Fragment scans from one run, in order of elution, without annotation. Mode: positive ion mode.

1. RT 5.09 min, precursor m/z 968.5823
816.531 12
815.528 48
814.524 98
712.419 13
689.430 12
688.425 43
687.422 100
585.315 10
561.324 20
560.321 58
542.308 12
526.314 13
514.312 9
499.324 9
498.318 23
264.110 45
165.088 9
164.085 92

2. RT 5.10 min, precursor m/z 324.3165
324.316 100
268.250 3
254.234 7
240.217 4
226.199 4
212.183 8
198.167 11
184.150 18
170.133 19
156.115 21
142.099 8
114.064 8
97.072 5
95.055 3
88.081 19
83.054 6
71.051 8
69.035 3

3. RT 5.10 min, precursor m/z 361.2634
361.263 100
359.307 8
359.236 5
359.194 3
319.213 25
245.212 4
245.080 4
169.078 3
123.093 3
122.071 8
117.043 3
109.072 3
106.045 19
105.041 53
103.024 3
95.055 4
83.054 6
81.039 4

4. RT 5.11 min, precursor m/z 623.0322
623.032 100
558.015 26
541.009 9
540.004 91
501.227 5
478.984 4
477.986 32
475.991 20
457.979 5
455.983 15
415.967 10
413.972 11
395.960 4
393.963 21
351.952 6
331.945 10
289.932 6
287.936 4

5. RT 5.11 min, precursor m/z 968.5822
816.529 13
815.529 51
814.523 93
712.417 16
688.427 41
687.423 100
585.316 24
561.324 20
560.319 56
542.309 14
526.315 13
514.313 11
498.319 19
458.213 11
430.216 11
264.110 51
165.089 11
164.086 86

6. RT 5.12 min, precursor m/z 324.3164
324.316 100
254.234 10
240.216 5
226.201 5
212.184 9
198.167 11
184.150 17
170.133 19
156.116 21
142.099 7
121.075 4
114.065 5
100.047 5
97.071 6
88.081 20
83.053 5
71.052 7
69.036 5

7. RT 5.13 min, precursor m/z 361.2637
361.263 100
359.309 6
359.237 4
358.299 3
319.214 18
245.213 3
148.052 3
133.074 4
123.074 5
122.070 8
121.075 5
109.073 5
107.058 3
106.046 9
105.041 54
97.071 3
95.056 6
83.054 5

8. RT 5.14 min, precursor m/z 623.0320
623.032 100
558.015 26
541.007 10
540.004 92
501.226 10
478.981 4
477.985 33
475.990 20
457.979 6
455.984 15
415.967 12
413.971 13
393.964 21
353.949 4
351.951 6
331.944 11
289.931 7
269.924 4

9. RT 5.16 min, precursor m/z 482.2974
447.322 4
446.319 15
402.289 8
401.294 7
400.291 26
366.319 3
365.317 25
364.313 100

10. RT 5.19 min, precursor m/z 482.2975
447.323 5
446.318 15
402.290 3
401.295 3
400.291 11
366.320 3
365.317 26
364.313 100

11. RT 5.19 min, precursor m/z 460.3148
428.286 7
424.337 3
402.290 8
401.294 6
400.292 19
393.312 11
392.309 39
375.330 3
365.317 26
364.313 100
162.091 10
102.063 4

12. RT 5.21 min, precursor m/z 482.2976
447.322 4
446.319 14
402.290 5
401.295 4
400.291 16
365.317 25
364.313 100

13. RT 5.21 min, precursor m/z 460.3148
430.285 4
428.288 10
402.289 10
401.294 8
400.291 25
393.313 11
392.310 40
375.330 3
366.319 3
365.317 23
364.313 100
162.091 10
144.078 4
102.063 4

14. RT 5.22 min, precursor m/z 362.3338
362.332 27
360.318 33
280.253 6
263.225 4
245.210 4
133.076 4
123.091 6
122.070 17
121.074 3
109.073 11
106.045 9
105.041 100
103.026 4
100.083 3
97.071 4
95.056 12
83.054 9
81.037 6

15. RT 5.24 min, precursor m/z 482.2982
447.322 4
446.319 15
400.292 5
365.316 26
364.313 100

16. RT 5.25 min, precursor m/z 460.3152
428.287 5
402.288 4
401.296 4
400.291 14
393.312 11
392.309 42
375.330 4
366.320 3
365.316 26
364.313 100
162.091 9
102.062 4

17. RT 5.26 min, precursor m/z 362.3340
362.333 36
360.318 35
280.253 8
245.212 7
147.094 6
128.082 5
123.091 7
122.070 18
119.060 5
109.073 15
106.045 10
105.041 100
100.083 6
97.072 5
95.056 17
83.055 13
81.038 10
79.022 6

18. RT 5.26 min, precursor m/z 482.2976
447.322 3
446.319 12
365.317 27
364.313 100

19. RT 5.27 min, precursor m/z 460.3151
428.289 4
402.291 4
400.290 11
393.313 9
392.310 38
375.331 12
366.320 4
365.317 24
364.313 100
162.091 8
102.062 4

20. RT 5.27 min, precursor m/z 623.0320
623.032 100
558.016 29
541.008 10
540.003 85
478.983 4
477.986 34
475.990 17
457.978 5
455.982 17
415.967 10
413.972 12
393.965 18
353.947 4
351.951 6
331.945 10
289.932 5
287.937 4

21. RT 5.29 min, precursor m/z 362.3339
362.333 64
360.317 32
280.253 12
263.224 8
245.211 11
147.093 8
133.076 14
123.091 12
122.070 21
119.059 8
114.064 8
109.073 18
106.045 11
105.042 100
100.082 8
95.055 19
83.054 20
81.038 17

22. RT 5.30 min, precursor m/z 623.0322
623.032 100
558.015 27
541.005 11
540.004 90
477.985 36
475.990 20
457.979 6
455.983 16
415.966 13
413.972 11
395.959 4
393.964 18
353.948 4
351.952 8
333.940 4
331.944 9
291.927 4
289.933 6

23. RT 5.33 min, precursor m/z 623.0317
623.032 100
559.017 4
558.015 29
541.008 9
540.004 91
477.986 37
475.991 20
457.977 5
455.983 18
415.967 11
413.970 13
393.964 17
373.957 4
353.947 5
351.953 7
331.944 10
291.927 4
289.930 6

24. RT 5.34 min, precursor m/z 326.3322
326.332 100
324.317 11
257.253 3
256.250 21
243.236 12
242.233 67
144.115 4
116.081 2
88.045 2

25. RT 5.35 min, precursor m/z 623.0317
623.031 100
558.015 31
541.006 9
540.004 89
477.986 31
475.990 19
457.981 6
455.983 17
415.967 12
413.971 12
393.964 19
373.957 4
353.947 4
351.952 7
331.945 11
290.916 4
289.932 6
269.924 4

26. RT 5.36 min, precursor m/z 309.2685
256.248 16
242.234 53
156.116 22
142.099 36
137.109 24
128.081 39
123.091 66
123.054 26
114.064 46
109.074 83
109.037 23
100.046 16
97.073 18
95.056 93
93.040 17
83.054 20
81.038 51
72.011 100

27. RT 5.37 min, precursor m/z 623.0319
623.032 100
558.016 28
541.007 10
540.005 87
478.985 4
477.986 31
475.990 17
457.980 6
455.984 17
415.968 11
413.971 12
393.965 20
353.948 4
351.952 7
333.941 4
331.945 8
329.949 4
289.931 6

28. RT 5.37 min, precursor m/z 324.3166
324.315 16
256.250 16
243.236 14
242.233 100
102.062 4

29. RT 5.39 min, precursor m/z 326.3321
326.332 100
324.317 7
257.254 3
256.250 22
243.237 8
242.233 49
144.115 4
116.080 2
102.062 3
88.045 2

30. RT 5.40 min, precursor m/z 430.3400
398.312 12
396.207 19
395.366 6
394.360 28
363.336 24
362.334 100
312.279 7
280.252 18
263.224 9
245.210 7
133.076 6
123.091 5
119.059 6
109.073 8
105.041 7
100.083 15
95.055 6
83.055 8

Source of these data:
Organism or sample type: Moorena bouillonii
Mass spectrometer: impact HD
Sample: shrimp association: shrimp; material: cyanobacterial biomass; latitude and longitude as deposited: 13.32 N, 144.65 E; setting: Guam; extract: dichloromethane-methanol (2:1)
Data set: Moorena bouillonii extracts
Tags: Cyanobacterium, Moorena bouillonii
Repository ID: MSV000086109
